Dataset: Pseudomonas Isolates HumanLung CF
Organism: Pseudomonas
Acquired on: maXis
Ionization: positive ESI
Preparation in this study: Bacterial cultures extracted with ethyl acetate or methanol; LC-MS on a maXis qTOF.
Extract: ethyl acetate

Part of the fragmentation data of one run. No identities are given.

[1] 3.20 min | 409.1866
(361.191 100%) (325.163 87%) (190.148 76%)
(365.091 75%) (166.021 74%) (270.942 67%)
(233.104 64%) (363.185 64%) (196.951 63%)
(345.172 62%) (217.075 61%) (159.948 59%)
(171.798 59%) (200.071 59%)

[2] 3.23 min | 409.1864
(133.037 100%) (300.980 97%) (199.067 87%)
(219.090 85%) (310.025 82%) (392.940 82%)
(325.167 81%) (334.144 79%) (186.114 76%)
(371.096 76%) (183.070 73%) (154.975 71%)
(209.241 71%) (220.876 69%)

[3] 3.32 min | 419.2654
(400.058 100%) (243.075 93%) (350.263 70%)
(334.013 67%) (149.025 64%) (405.414 64%)
(328.884 63%) (337.125 62%) (402.064 62%)
(199.062 60%) (260.172 60%) (373.838 59%)
(287.740 58%) (378.147 57%)

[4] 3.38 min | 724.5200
(437.194 100%) (438.196 40%) (439.200 14%)
(310.274 9%) (95.043 7%) (313.365 7%)
(698.900 6%) (215.273 6%) (338.043 6%)
(316.118 6%) (722.839 6%) (253.866 6%)
(340.296 6%) (633.801 5%)

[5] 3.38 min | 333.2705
(270.276 100%) (271.285 54%) (292.168 30%)
(219.126 29%) (331.209 29%) (103.096 28%)
(203.127 27%) (102.090 26%) (134.933 26%)
(159.074 26%) (132.102 25%) (273.098 25%)
(315.309 25%) (151.047 24%)

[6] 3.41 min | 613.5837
(326.267 100%) (310.271 69%) (144.063 25%)
(311.273 19%) (327.269 16%) (281.230 13%)
(282.236 13%) (354.300 12%) (304.283 9%)
(328.269 8%) (143.054 7%) (305.290 7%)
(301.947 6%) (611.339 6%)

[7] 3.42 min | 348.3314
(256.263 100%) (257.270 34%) (132.103 33%)
(300.288 30%) (240.097 28%) (148.040 25%)
(313.122 23%) (162.111 22%) (204.940 21%)
(214.130 20%) (240.233 19%) (268.256 18%)
(163.831 18%) (346.205 18%)

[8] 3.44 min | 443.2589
(399.171 100%) (413.185 26%) (427.203 22%)
(428.203 22%) (400.167 20%) (329.938 18%)
(181.017 18%) (438.987 18%) (385.162 16%)
(354.390 16%) (408.166 16%) (439.954 16%)
(373.191 15%) (414.188 15%)

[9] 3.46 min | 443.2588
(399.168 100%) (413.185 30%) (400.179 19%)
(190.172 11%) (215.089 10%) (227.777 10%)
(371.150 10%) (229.094 10%) (374.157 10%)
(379.347 9%) (240.042 9%) (314.151 9%)
(173.079 9%) (265.011 9%)

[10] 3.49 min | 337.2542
(136.051 100%) (215.112 92%) (213.095 86%)
(260.898 86%) (181.086 77%) (231.192 74%)
(204.002 73%) (254.932 73%) (263.911 68%)
(272.914 67%) (334.311 62%) (135.115 61%)
(89.090 59%) (206.104 59%)

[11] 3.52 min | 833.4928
(437.192 100%) (438.197 25%) (292.169 10%)
(303.127 6%) (387.677 6%) (764.873 6%)
(725.430 5%) (461.175 5%) (698.274 5%)
(437.071 5%) (255.753 5%) (454.881 5%)
(139.139 5%) (737.229 5%)

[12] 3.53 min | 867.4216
(453.168 100%) (454.171 35%) (455.168 20%)
(437.189 6%) (239.075 4%) (457.176 4%)
(462.937 4%) (224.060 3%) (270.975 3%)
(775.075 3%) (289.172 3%) (825.036 3%)
(309.286 3%) (205.180 3%)

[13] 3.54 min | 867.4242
(453.168 100%) (454.169 27%) (455.163 14%)
(438.201 4%) (358.202 3%) (360.366 3%)
(456.178 3%) (761.943 3%) (331.233 3%)
(385.162 3%) (757.085 3%) (451.206 3%)
(226.952 3%) (573.227 3%)

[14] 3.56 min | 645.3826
(315.100 100%) (353.235 94%) (437.191 91%)
(314.239 26%) (331.172 26%) (211.136 25%)
(329.156 25%) (375.243 24%) (445.165 24%)
(303.276 23%) (351.209 23%) (503.244 23%)
(558.889 23%) (455.255 23%)

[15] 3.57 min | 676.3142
(437.191 100%) (260.164 70%) (438.194 37%)
(262.070 24%) (261.167 14%) (258.148 13%)
(439.197 9%) (652.485 9%) (674.413 9%)
(262.172 8%) (436.504 8%) (407.058 8%)
(263.074 8%) (401.031 7%)

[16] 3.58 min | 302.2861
(300.196 100%) (256.269 21%) (284.258 18%)
(257.277 17%) (165.803 16%) (258.148 16%)
(235.278 15%) (108.890 14%) (260.875 14%)
(286.180 14%) (98.072 14%) (192.910 14%)
(235.959 14%) (159.066 13%)

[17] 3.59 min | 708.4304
(437.192 100%) (438.196 33%) (439.203 11%)
(293.212 3%) (437.279 2%)

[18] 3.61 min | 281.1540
(159.067 100%) (172.076 78%) (158.062 69%)
(223.128 46%) (199.063 42%) (173.086 40%)
(159.046 28%) (106.910 27%) (171.058 27%)
(143.062 26%) (279.192 26%) (185.081 26%)
(198.093 25%) (206.261 24%)

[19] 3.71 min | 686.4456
(272.201 100%) (270.187 41%) (273.203 28%)
(271.187 10%) (274.182 5%) (437.192 5%)
(274.205 4%) (249.237 3%) (438.210 3%)
(517.472 3%) (272.299 3%) (270.127 3%)
(253.172 3%) (120.104 2%)

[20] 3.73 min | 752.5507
(437.192 100%) (438.197 23%) (337.234 20%)
(439.191 8%) (335.263 5%) (338.306 4%)
(338.239 3%) (497.195 2%) (227.276 2%)
(710.281 2%)

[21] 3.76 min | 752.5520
(437.192 100%) (438.195 29%) (337.233 26%)
(338.239 6%) (439.203 5%) (505.767 3%)
(338.305 3%) (338.346 3%) (333.257 3%)
(335.269 2%) (327.402 2%) (218.205 2%)
(412.746 2%) (107.009 2%)

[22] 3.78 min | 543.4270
(272.201 100%) (270.184 33%) (273.204 25%)
(271.187 11%) (274.204 4%) (437.192 4%)
(438.195 4%) (172.082 3%)

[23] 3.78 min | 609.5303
(337.232 100%) (338.302 48%) (437.192 25%)
(338.237 22%) (339.304 20%) (607.311 11%)
(575.206 10%) (308.887 9%) (283.764 9%)
(389.202 9%) (438.201 9%) (262.040 9%)
(483.039 9%) (335.265 8%)

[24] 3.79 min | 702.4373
(437.191 100%) (288.194 37%) (289.197 21%)
(286.178 8%) (285.202 7%) (438.198 6%)
(438.274 5%) (277.866 5%) (399.689 5%)
(286.883 4%) (303.115 4%) (451.100 4%)
(256.068 4%) (379.711 4%)

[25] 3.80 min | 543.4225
(272.201 100%) (270.183 21%) (273.204 17%)
(437.195 5%) (272.297 3%) (274.208 3%)
(271.185 2%) (320.035 2%)

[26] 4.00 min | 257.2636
(175.062 100%) (188.071 35%) (146.061 24%)
(186.054 13%) (147.068 11%) (159.064 11%)
(241.146 7%) (201.079 6%) (132.039 6%)
(125.100 6%) (122.006 6%) (136.126 6%)
(176.067 6%) (228.835 6%)

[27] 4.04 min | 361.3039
(359.268 100%) (285.106 38%) (258.135 36%)
(188.928 36%) (182.995 34%) (228.023 34%)
(277.124 32%) (320.153 32%) (343.187 31%)
(342.310 29%) (146.071 28%) (205.012 28%)
(108.909 26%) (331.661 25%)

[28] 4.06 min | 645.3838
(315.105 100%) (361.276 83%) (183.105 77%)
(332.318 68%) (353.227 65%) (500.281 58%)
(135.000 48%) (333.115 47%) (499.293 47%)
(359.272 45%) (170.047 40%) (438.200 40%)
(44.996 39%) (149.134 39%)

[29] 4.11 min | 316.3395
(314.212 100%) (314.306 11%) (159.066 6%)
(298.305 5%) (172.076 3%) (106.086 3%)
(175.063 3%) (272.298 3%) (313.214 2%)
(198.096 2%) (158.062 2%) (297.296 2%)
(174.054 2%)

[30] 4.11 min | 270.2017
(159.066 100%) (186.053 48%) (185.083 26%)
(227.085 22%) (173.088 21%) (243.044 21%)
(186.092 19%) (118.997 19%) (254.916 19%)
(243.081 19%) (177.175 18%) (192.879 18%)
(215.001 17%) (130.066 17%)

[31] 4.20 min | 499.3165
(438.191 100%) (400.171 90%) (383.450 79%)
(353.225 74%) (197.149 72%) (183.100 68%)
(315.998 67%) (372.154 67%) (165.092 60%)
(464.955 59%) (287.864 57%) (415.044 56%)
(351.966 55%) (360.997 55%)

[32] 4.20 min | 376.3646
(284.294 100%) (166.103 49%) (328.320 41%)
(162.115 36%) (247.246 35%) (294.935 33%)
(167.110 31%) (329.328 31%) (374.357 31%)
(288.310 31%) (318.727 30%) (115.075 29%)
(334.093 28%) (246.940 27%)

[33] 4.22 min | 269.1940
(186.052 100%) (184.077 90%) (267.212 64%)
(212.091 60%) (165.133 59%) (211.000 53%)
(172.076 52%) (135.081 51%) (111.022 50%)
(263.058 50%) (192.798 49%) (227.081 49%)
(228.284 49%) (159.068 48%)

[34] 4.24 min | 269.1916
(186.051 100%) (159.068 98%) (184.073 98%)
(172.078 68%) (245.089 66%) (140.973 58%)
(184.919 57%) (263.811 53%) (147.102 52%)
(180.217 51%) (182.936 49%) (123.076 48%)
(185.081 48%) (201.921 48%)

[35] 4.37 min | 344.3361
(316.911 100%) (241.038 97%) (133.088 95%)
(275.262 82%) (110.976 80%) (272.296 78%)
(314.786 77%) (289.873 75%) (215.092 73%)
(148.113 72%) (251.153 72%) (256.093 72%)
(229.064 70%) (61.958 67%)

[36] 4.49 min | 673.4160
(381.260 100%) (315.108 70%) (211.128 66%)
(671.361 50%) (503.242 49%) (316.109 32%)
(333.112 32%) (357.183 31%) (187.057 25%)
(154.077 22%) (527.318 21%) (577.523 20%)
(582.338 20%) (212.132 20%)

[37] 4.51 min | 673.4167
(381.260 100%) (315.104 81%) (527.316 49%)
(503.252 32%) (357.195 24%) (211.130 23%)
(333.113 22%) (382.264 22%) (212.131 19%)
(316.111 16%) (169.042 15%) (528.321 14%)
(529.326 14%) (317.128 13%)

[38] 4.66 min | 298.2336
(159.070 100%) (185.082 95%) (172.074 90%)
(257.244 79%) (184.076 77%) (296.201 62%)
(210.094 49%) (146.057 37%) (258.132 37%)
(131.073 37%) (183.068 37%) (277.140 37%)
(174.907 32%) (276.152 32%)

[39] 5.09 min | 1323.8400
(673.378 100%) (674.381 47%) (675.376 12%)
(689.327 5%) (381.256 4%) (559.652 4%)
(462.795 4%) (670.440 3%) (648.456 3%)
(799.796 3%) (257.104 3%) (673.199 3%)
(695.362 3%) (620.702 3%)

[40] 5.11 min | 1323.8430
(673.379 100%) (674.380 65%) (675.383 19%)
(359.282 7%) (673.471 6%) (189.144 6%)
(275.110 5%) (359.177 4%) (527.329 4%)
(186.913 4%) (669.437 4%) (676.385 4%)
(171.063 4%) (668.434 4%)

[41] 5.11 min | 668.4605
(359.277 100%) (315.105 50%) (171.138 47%)
(381.260 42%) (189.150 32%) (360.282 32%)
(527.316 27%) (341.267 22%) (293.123 22%)
(503.246 21%) (153.054 20%) (333.116 19%)
(245.033 18%) (275.113 15%)

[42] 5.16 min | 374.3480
(372.348 100%) (345.170 18%) (312.204 15%)
(209.083 15%) (271.283 10%) (270.283 10%)
(233.092 9%) (269.118 8%) (279.098 8%)
(144.960 8%) (127.003 7%) (306.210 7%)
(258.996 7%) (279.028 7%)

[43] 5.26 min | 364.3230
(354.182 100%) (272.147 85%) (185.009 84%)
(269.111 76%) (361.292 68%) (345.677 66%)
(281.149 60%) (355.212 60%) (227.095 59%)
(345.172 53%) (187.022 42%) (167.035 39%)
(362.287 37%) (135.118 35%)

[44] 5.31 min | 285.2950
(186.056 100%) (175.064 71%) (202.084 31%)
(188.071 30%) (174.056 28%) (176.068 25%)
(174.910 21%) (59.019 21%) (74.102 21%)
(283.249 21%) (268.264 20%) (159.069 19%)
(146.148 19%) (95.087 18%)

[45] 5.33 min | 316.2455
(314.210 100%) (175.061 28%) (159.067 24%)
(188.070 23%) (160.070 16%) (174.052 15%)
(172.073 13%) (200.070 12%) (231.945 11%)
(314.347 10%) (162.057 10%) (147.061 10%)
(202.082 9%) (164.063 9%)

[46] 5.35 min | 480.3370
(339.289 100%) (462.297 53%) (340.293 46%)
(277.185 21%) (463.300 19%) (216.061 17%)
(419.254 14%) (308.296 12%) (198.050 11%)
(309.293 11%) (177.856 9%) (437.263 8%)
(232.051 7%) (173.018 7%)

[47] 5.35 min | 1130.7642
(480.311 100%) (339.289 50%) (481.311 36%)
(340.293 21%) (462.292 20%) (308.295 19%)
(455.951 12%) (326.097 11%) (480.388 11%)
(218.831 11%) (754.962 10%) (135.000 10%)
(774.471 10%) (265.256 9%)

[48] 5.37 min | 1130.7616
(480.309 100%) (339.290 35%) (481.311 21%)
(462.300 14%) (419.250 12%) (340.288 12%)
(134.162 10%) (155.005 9%) (309.296 8%)
(944.366 8%) (198.049 7%) (673.369 7%)
(738.342 7%) (851.138 7%)

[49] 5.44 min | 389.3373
(387.297 100%) (345.177 85%) (129.055 85%)
(363.190 76%) (346.178 75%) (283.141 65%)
(356.171 65%) (354.679 61%) (354.180 58%)
(227.094 47%) (260.114 39%) (387.234 38%)
(355.178 37%) (272.143 37%)

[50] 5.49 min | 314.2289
(312.198 100%) (175.063 91%) (312.233 88%)
(189.084 76%) (237.272 76%) (218.916 74%)
(188.065 73%) (272.223 69%) (288.263 69%)
(296.338 68%) (159.071 65%) (143.031 64%)
(137.130 63%) (176.069 63%)

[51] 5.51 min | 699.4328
(363.299 100%) (315.105 98%) (407.278 85%)
(389.314 65%) (503.242 58%) (211.128 57%)
(364.295 53%) (695.362 45%) (504.234 42%)
(553.333 40%) (558.247 37%) (697.363 36%)
(408.278 35%) (316.111 35%)

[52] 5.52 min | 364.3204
(114.094 100%) (154.132 71%) (131.118 62%)
(305.154 47%) (260.111 46%) (115.099 43%)
(272.147 41%) (209.086 40%) (248.098 40%)
(359.189 40%) (167.146 39%) (354.670 38%)
(129.051 38%) (165.026 37%)

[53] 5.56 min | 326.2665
(324.232 100%) (172.076 70%) (159.066 51%)
(160.076 44%) (285.276 41%) (256.172 25%)
(287.757 22%) (193.067 21%) (170.060 20%)
(198.088 20%) (173.083 19%) (182.097 19%)
(281.917 19%) (249.099 17%)

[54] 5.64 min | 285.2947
(175.065 100%) (186.054 53%) (244.260 28%)
(188.070 24%) (225.226 17%) (95.086 17%)
(202.082 17%) (215.089 17%) (161.060 16%)
(198.798 16%) (147.070 16%) (200.068 16%)
(172.793 15%) (189.080 14%)

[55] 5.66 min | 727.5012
(363.292 100%) (389.311 94%) (724.522 83%)
(425.954 72%) (417.293 71%) (163.972 69%)
(694.804 69%) (183.070 64%) (567.274 63%)
(585.274 63%) (227.072 62%) (325.099 62%)
(340.098 62%) (589.808 61%)

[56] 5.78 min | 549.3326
(379.166 100%) (546.398 41%) (233.111 37%)
(403.235 33%) (149.021 30%) (304.827 30%)
(315.185 28%) (175.099 26%) (529.316 25%)
(153.126 25%) (231.776 25%) (382.185 25%)
(257.135 24%) (526.957 23%)

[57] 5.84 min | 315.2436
(290.156 100%) (281.150 44%) (245.107 35%)
(175.063 26%) (272.141 26%) (228.097 20%)
(263.111 20%) (227.096 17%) (187.075 17%)
(209.084 16%) (280.023 15%) (290.195 14%)
(185.088 13%) (245.049 13%)

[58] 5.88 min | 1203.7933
(699.393 100%) (700.394 43%) (527.319 33%)
(528.322 15%) (701.397 10%) (702.391 8%)
(525.305 5%) (407.275 5%) (529.323 5%)
(503.240 4%) (554.347 4%) (699.307 3%)
(153.039 3%) (469.665 3%)

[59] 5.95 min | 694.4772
(407.275 100%) (315.106 97%) (189.146 84%)
(553.335 83%) (385.292 71%) (179.142 63%)
(357.182 59%) (197.155 46%) (275.111 44%)
(293.120 39%) (390.323 39%) (333.123 36%)
(503.257 34%) (379.177 32%)

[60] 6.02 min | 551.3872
(549.298 100%) (379.170 67%) (233.110 24%)
(215.099 19%) (233.256 13%) (199.096 11%)
(280.266 11%) (518.827 11%) (531.364 10%)
(57.994 10%) (159.024 10%) (230.116 10%)
(379.235 10%) (528.982 10%)

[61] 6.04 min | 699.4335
(315.104 100%) (407.277 86%) (553.336 48%)
(211.131 39%) (333.116 31%) (357.183 27%)
(389.310 25%) (503.247 23%) (408.280 22%)
(409.290 21%) (316.111 20%) (554.334 16%)
(387.306 15%) (410.298 14%)

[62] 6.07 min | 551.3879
(379.169 100%) (549.298 98%) (215.103 30%)
(380.171 26%) (233.112 20%) (403.248 19%)
(465.251 16%) (343.840 15%) (211.069 15%)
(508.012 13%) (149.022 13%) (259.136 13%)
(143.846 13%) (425.215 13%)

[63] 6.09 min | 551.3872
(549.301 100%) (379.171 66%) (233.107 15%)
(268.981 10%) (171.061 9%) (127.037 9%)
(462.980 9%) (104.992 9%) (283.188 8%)
(361.236 8%) (380.169 8%) (444.268 8%)
(375.243 8%) (317.670 8%)

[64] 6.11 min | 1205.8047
(699.390 100%) (701.407 99%) (527.318 56%)
(700.396 42%) (702.411 32%) (528.321 29%)
(703.415 20%) (407.277 6%) (529.320 6%)
(171.136 4%) (549.298 4%) (153.128 4%)
(472.882 4%) (715.366 4%)

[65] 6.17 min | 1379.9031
(701.406 100%) (702.408 38%) (700.389 38%)
(699.393 30%) (703.422 6%) (701.532 6%)
(700.636 5%) (293.117 4%) (365.137 4%)
(476.723 4%) (387.312 4%) (704.425 4%)
(135.016 4%) (1258.188 4%)

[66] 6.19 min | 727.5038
(725.393 100%) (723.498 76%) (538.935 64%)
(247.898 62%) (331.226 61%) (472.243 58%)
(379.208 56%) (227.066 53%) (199.981 52%)
(215.127 52%) (171.022 51%) (237.233 51%)
(296.064 51%) (197.023 50%)

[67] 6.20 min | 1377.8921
(701.406 100%) (699.391 74%) (700.393 29%)
(702.410 20%) (703.419 11%) (153.129 6%)
(293.121 6%) (528.325 5%) (549.300 5%)
(387.310 5%) (715.359 4%) (180.164 4%)
(457.657 4%) (701.538 4%)

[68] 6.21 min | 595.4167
(559.261 100%) (226.191 70%) (251.119 70%)
(303.155 70%) (309.115 69%) (408.042 69%)
(236.118 65%) (254.183 64%) (142.064 63%)
(157.962 63%) (298.270 62%) (359.287 58%)
(469.229 58%) (175.089 56%)

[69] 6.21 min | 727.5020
(526.235 100%) (389.132 98%) (189.980 93%)
(334.690 93%) (580.304 85%) (719.729 85%)
(332.092 82%) (335.127 82%) (423.895 82%)
(259.079 80%) (251.072 78%) (527.317 78%)
(252.948 77%) (510.238 77%)

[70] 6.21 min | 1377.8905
(701.405 100%) (699.391 96%) (702.412 45%)
(700.393 33%) (703.412 10%) (387.301 8%)
(385.297 6%) (503.237 6%) (696.438 5%)
(129.059 5%) (554.590 5%) (697.444 5%)
(171.137 4%) (172.137 4%)

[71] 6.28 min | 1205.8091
(701.405 100%) (702.409 39%) (527.317 36%)
(699.391 20%) (528.318 14%) (700.396 11%)
(703.411 7%) (171.135 3%) (357.187 3%)
(409.286 3%) (717.375 3%) (199.171 2%)
(529.326 2%) (503.243 2%)

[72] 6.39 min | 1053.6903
(379.168 100%) (549.300 98%) (550.302 31%)
(380.169 21%) (551.307 16%) (659.328 12%)
(527.315 11%) (527.349 11%) (547.266 11%)
(1049.617 11%) (162.183 10%) (537.444 10%)
(546.290 9%) (321.700 9%)

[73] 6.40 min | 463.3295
(186.087 100%) (461.269 62%) (403.313 60%)
(405.218 55%) (243.118 51%) (378.201 51%)
(389.222 50%) (307.009 49%) (381.687 49%)
(291.111 48%) (370.288 48%) (142.062 46%)
(215.086 46%) (245.121 46%)

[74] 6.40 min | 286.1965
(175.063 100%) (186.055 80%) (176.073 48%)
(159.189 27%) (187.082 25%) (242.923 25%)
(247.056 25%) (129.052 24%) (284.165 24%)
(207.059 23%) (216.963 23%) (226.027 22%)
(184.843 21%) (106.113 21%)

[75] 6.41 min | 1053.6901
(549.297 100%) (379.167 64%) (550.305 36%)
(281.156 12%) (233.114 11%) (391.652 11%)
(268.179 11%) (380.169 11%) (413.712 10%)
(547.281 10%) (648.208 10%) (411.179 10%)
(402.287 10%) (545.297 9%)

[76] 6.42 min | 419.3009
(400.255 100%) (171.066 98%) (147.107 93%)
(200.800 92%) (137.133 88%) (136.932 85%)
(360.110 85%) (416.737 83%) (166.997 77%)
(293.139 77%) (293.179 75%) (326.367 73%)
(333.174 73%) (276.112 72%)

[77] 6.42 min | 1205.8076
(701.407 100%) (527.319 38%) (702.411 34%)
(528.322 10%) (703.414 7%) (409.293 5%)
(411.308 5%) (704.414 5%) (529.333 5%)
(700.371 5%) (699.389 4%) (530.328 4%)
(257.104 4%) (1095.602 4%)

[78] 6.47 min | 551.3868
(233.117 100%) (379.166 95%) (288.158 88%)
(171.110 86%) (369.194 83%) (431.987 83%)
(458.986 81%) (549.292 80%) (161.801 72%)
(218.074 72%) (263.204 70%) (465.255 70%)
(153.067 67%) (155.064 67%)

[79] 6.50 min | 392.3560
(331.218 100%) (209.091 98%) (123.081 93%)
(377.254 87%) (154.129 85%) (237.076 83%)
(369.878 83%) (185.084 81%) (140.985 79%)
(202.988 77%) (217.069 77%) (388.701 77%)
(154.038 75%) (308.884 75%)

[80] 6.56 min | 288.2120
(286.179 100%) (175.064 25%) (158.119 13%)
(189.078 11%) (186.059 11%) (187.059 11%)
(146.062 9%) (176.062 9%) (270.239 8%)
(273.219 8%) (163.033 7%) (286.275 7%)
(123.008 7%) (128.107 7%)

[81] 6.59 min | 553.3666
(551.356 100%) (211.132 43%) (551.401 27%)
(407.274 24%) (357.191 23%) (544.548 16%)
(495.436 16%) (431.495 13%) (512.781 13%)
(516.120 13%) (213.066 12%) (391.333 12%)
(269.082 12%) (380.227 12%)

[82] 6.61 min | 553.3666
(551.353 100%) (407.276 23%) (211.129 18%)
(357.188 18%) (439.120 10%) (187.125 9%)
(311.119 8%) (481.977 8%) (509.272 8%)
(541.965 8%) (511.223 8%) (358.413 8%)
(137.133 8%) (456.083 7%)

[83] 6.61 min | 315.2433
(175.062 100%) (313.206 100%) (275.226 97%)
(170.096 90%) (263.902 90%) (296.318 86%)
(140.983 83%) (236.877 81%) (237.226 81%)
(272.201 81%) (135.166 76%) (181.172 76%)
(245.124 74%) (185.011 72%)

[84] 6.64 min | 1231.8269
(701.410 100%) (702.410 39%) (553.336 24%)
(554.335 17%) (315.107 13%) (525.232 11%)
(703.409 10%) (702.102 9%) (1228.997 9%)
(556.348 8%) (270.975 7%) (156.863 7%)
(1185.466 7%) (304.980 7%)

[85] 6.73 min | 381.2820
(129.054 100%) (368.196 83%) (286.162 71%)
(359.193 66%) (269.118 55%) (185.013 50%)
(359.691 47%) (255.128 39%) (379.244 38%)
(274.121 36%) (260.108 36%) (185.081 34%)
(369.198 32%) (137.131 31%)

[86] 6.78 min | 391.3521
(389.307 100%) (389.264 81%) (359.189 41%)
(362.447 27%) (381.707 25%) (164.160 25%)
(299.164 25%) (171.152 23%) (341.141 23%)
(372.201 23%) (381.203 23%) (316.249 22%)
(349.229 22%) (282.125 21%)

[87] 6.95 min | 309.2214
(236.106 100%) (131.001 93%) (200.859 80%)
(291.746 78%) (307.161 78%) (121.019 76%)
(225.904 76%) (152.155 75%) (270.922 75%)
(175.062 73%) (243.941 73%) (228.038 71%)
(225.937 66%) (239.142 66%)

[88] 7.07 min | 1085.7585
(553.333 100%) (555.348 78%) (556.354 37%)
(554.334 33%) (557.358 17%) (357.184 15%)
(727.419 14%) (407.274 12%) (1011.054 9%)
(270.972 8%) (153.131 7%) (384.663 7%)
(385.217 7%) (506.126 7%)

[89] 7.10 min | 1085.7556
(553.334 100%) (555.352 70%) (554.334 39%)
(556.354 25%) (557.356 23%) (753.432 6%)
(211.133 6%) (341.152 5%) (480.166 5%)
(363.250 5%) (386.284 5%) (408.271 5%)
(463.026 5%) (716.461 5%)

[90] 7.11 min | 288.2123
(286.178 100%) (175.061 57%) (186.056 54%)
(188.072 31%) (187.060 23%) (174.069 19%)
(273.215 17%) (217.761 17%) (175.012 16%)
(60.059 15%) (135.055 15%) (286.320 15%)
(147.066 15%) (243.221 15%)

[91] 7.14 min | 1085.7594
(555.348 100%) (553.333 47%) (556.353 46%)
(727.422 15%) (554.332 14%) (557.354 14%)
(332.038 7%) (555.432 7%) (216.922 6%)
(407.186 6%) (550.379 6%) (727.345 6%)
(728.432 6%) (188.983 6%)
